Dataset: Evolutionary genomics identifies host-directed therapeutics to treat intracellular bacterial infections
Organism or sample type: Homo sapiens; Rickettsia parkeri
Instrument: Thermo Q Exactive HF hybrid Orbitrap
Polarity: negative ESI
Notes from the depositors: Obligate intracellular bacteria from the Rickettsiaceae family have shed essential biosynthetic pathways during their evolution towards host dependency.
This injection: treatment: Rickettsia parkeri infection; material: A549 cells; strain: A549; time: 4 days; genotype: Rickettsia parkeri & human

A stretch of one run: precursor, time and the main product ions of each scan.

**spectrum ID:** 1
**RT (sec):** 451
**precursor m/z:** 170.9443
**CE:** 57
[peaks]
59.7058	183
65.0995	239
73.0467	192
93.5823	210
102.9566	999
115.4001	191
153.9397	214
$$$$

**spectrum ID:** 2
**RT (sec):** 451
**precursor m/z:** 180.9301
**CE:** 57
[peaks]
112.9856	999
$$$$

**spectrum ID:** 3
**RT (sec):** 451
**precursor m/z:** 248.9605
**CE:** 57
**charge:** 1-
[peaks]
112.9856	999
$$$$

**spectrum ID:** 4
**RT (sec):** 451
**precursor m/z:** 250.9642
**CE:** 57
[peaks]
64.9453	90
76.8908	122
112.9857	877
114.9899	999
140.8342	102
144.9983	98
174.9407	108
$$$$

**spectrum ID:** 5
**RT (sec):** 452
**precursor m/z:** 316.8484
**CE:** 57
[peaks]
112.9856	999
180.9729	120
$$$$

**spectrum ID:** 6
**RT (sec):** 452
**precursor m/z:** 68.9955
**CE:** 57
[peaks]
52.6913	469
67.4900	345
68.9955	999
$$$$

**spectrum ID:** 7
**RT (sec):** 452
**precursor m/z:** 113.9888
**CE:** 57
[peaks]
60.4135	761
65.1262	870
68.9807	816
83.3670	813
84.4908	998
102.4607	804
104.0528	999
104.0819	849
$$$$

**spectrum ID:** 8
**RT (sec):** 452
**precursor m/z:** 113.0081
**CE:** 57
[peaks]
62.0268	965
68.7385	996
69.3487	830
74.0113	999
93.2757	965
$$$$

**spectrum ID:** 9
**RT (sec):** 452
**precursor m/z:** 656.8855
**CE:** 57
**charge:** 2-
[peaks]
112.9856	999
180.9730	121
248.9606	692
316.9478	575
384.9350	206
452.9228	61
$$$$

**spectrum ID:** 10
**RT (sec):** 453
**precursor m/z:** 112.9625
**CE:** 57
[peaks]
68.9958	244
84.9907	999
$$$$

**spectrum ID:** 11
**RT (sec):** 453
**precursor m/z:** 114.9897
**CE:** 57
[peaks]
60.6473	999
67.2239	893
70.1122	778
72.1129	739
80.9297	855
$$$$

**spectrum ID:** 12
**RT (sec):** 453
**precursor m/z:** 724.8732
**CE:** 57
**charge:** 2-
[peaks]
112.9856	999
180.9729	113
248.9607	338
316.9478	486
384.9352	226
452.9230	114
520.9116	41
588.8956	23
$$$$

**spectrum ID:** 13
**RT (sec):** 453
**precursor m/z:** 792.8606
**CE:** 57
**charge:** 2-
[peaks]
112.9856	999
180.9725	110
217.4683	23
248.9606	321
316.9480	376
384.9349	327
452.9226	203
520.9099	83
588.9019	61
656.8882	25
$$$$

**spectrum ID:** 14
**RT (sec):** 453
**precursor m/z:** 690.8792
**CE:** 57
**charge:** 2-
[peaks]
100.9431	22
112.9855	999
180.9724	150
247.1138	23
248.9607	331
301.9757	23
316.9481	273
384.9343	190
427.1242	28
452.9244	177
452.9850	32
520.9107	100
588.8964	49
$$$$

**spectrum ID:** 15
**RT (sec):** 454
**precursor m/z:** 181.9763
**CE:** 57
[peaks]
75.5671	76
105.5745	74
112.9858	473
113.9890	999
119.5459	80
119.8355	74
154.6936	98
179.4063	82
$$$$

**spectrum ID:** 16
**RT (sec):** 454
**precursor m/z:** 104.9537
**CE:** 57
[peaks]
61.5709	891
89.3182	999
94.4728	997
$$$$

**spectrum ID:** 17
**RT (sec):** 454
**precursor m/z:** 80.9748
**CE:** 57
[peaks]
55.6853	951
62.3426	907
75.0059	999
$$$$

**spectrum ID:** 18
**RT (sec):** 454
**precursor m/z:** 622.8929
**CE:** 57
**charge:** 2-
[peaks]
112.9856	999
133.3771	75
146.1458	88
180.9728	195
207.9190	77
209.9257	71
220.6542	115
248.9594	413
316.9478	421
335.3076	84
384.9347	182
452.9221	92
$$$$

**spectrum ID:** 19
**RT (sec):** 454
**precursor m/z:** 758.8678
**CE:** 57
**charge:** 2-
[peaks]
112.9856	999
162.2914	27
180.9727	178
248.9609	323
316.9474	288
384.9333	178
452.9217	163
520.9071	133
588.9007	132
656.8874	83
668.4977	30
724.8697	35
792.8827	29
1384.0701	30
$$$$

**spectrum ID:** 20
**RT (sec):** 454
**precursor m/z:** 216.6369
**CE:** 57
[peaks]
60.6900	912
64.5678	999
67.1352	890
67.9617	908
114.1527	872
115.1967	902
$$$$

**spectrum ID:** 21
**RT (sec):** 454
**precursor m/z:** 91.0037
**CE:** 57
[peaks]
55.0457	922
63.1993	828
89.1374	999
$$$$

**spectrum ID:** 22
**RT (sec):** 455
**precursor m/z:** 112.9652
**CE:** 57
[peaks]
84.9905	987
87.9533	999
107.0741	833
$$$$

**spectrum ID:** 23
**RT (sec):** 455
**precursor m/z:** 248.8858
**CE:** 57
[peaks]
112.9856	999
180.9735	21
$$$$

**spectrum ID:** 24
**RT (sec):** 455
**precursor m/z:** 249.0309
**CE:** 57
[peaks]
112.9856	999
180.9731	23
$$$$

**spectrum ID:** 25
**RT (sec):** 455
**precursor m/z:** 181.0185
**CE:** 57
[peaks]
84.9906	21
112.9856	999
113.0058	25
$$$$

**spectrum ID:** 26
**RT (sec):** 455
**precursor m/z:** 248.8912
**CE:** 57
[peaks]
112.9856	999
180.9724	23
$$$$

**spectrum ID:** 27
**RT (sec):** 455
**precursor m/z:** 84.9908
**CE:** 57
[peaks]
52.0757	992
57.5196	813
61.8848	835
62.0693	845
63.3430	848
64.1759	964
65.3449	945
73.2159	841
78.4650	999
$$$$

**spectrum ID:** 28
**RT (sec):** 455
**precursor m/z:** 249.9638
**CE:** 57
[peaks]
112.9856	999
113.9891	972
150.1164	45
181.9782	48
$$$$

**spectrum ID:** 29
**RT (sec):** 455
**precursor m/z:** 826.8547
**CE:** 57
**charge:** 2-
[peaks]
180.9732	393
248.9607	999
316.9480	711
384.9346	510
405.4946	77
452.9214	508
520.9132	358
588.8975	406
656.8839	373
724.8735	188
792.8604	147
860.8457	137
906.2083	83
1240.7395	82
$$$$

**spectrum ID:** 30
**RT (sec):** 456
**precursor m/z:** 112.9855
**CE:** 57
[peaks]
51.5966	929
58.9286	887
62.9217	999
89.1490	884
108.4422	951
$$$$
